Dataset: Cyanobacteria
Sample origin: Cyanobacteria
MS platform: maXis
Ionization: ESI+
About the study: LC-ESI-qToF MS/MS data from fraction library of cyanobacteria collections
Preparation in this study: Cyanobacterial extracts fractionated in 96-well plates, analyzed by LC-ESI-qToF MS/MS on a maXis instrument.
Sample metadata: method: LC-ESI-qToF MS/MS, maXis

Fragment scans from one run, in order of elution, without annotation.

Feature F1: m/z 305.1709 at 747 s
m/z = 176.1903 247.2625 303.2467 303.2849
Rel. Int. = 94 100 41 58

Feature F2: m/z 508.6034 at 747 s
m/z = 129.0123 130.0546 167.1505 375.0673 385.4123 460.4471 505.5775 506.4824 506.7677 506.8071
Rel. Int. = 94 85 85 98 88 86 94 88 100 90

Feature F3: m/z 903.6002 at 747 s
m/z = 227.0602 228.0538 363.1010 431.1244 567.1614 635.1801 703.2006 771.2085 867.8412 902.0146
Rel. Int. = 100 12 33 11 13 33 15 25 10 10

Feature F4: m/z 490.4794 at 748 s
m/z = 158.9981 191.0652 216.9643 284.9665 305.3379 354.9758 423.3441 487.4803 488.4299 488.9442
Rel. Int. = 100 83 79 89 89 79 85 96 90 79

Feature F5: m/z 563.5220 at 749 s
m/z = 159.0015 227.0047 228.0158 295.0052 363.0130 431.0174 506.6865 522.6855 561.5250 561.6190
Rel. Int. = 41 100 18 30 58 51 15 15 14 33

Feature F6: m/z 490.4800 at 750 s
m/z = 95.0863 270.3223 388.1560 443.1393 453.3575 460.3083 487.2600 488.3213 488.5185 488.8209
Rel. Int. = 98 82 93 90 100 97 82 85 80 95

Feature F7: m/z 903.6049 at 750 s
m/z = 226.9489 294.9343 294.9614 362.9267 430.9091 520.2503 566.8845 634.8719 702.8470 770.8539
Rel. Int. = 100 15 10 24 28 12 23 18 13 11
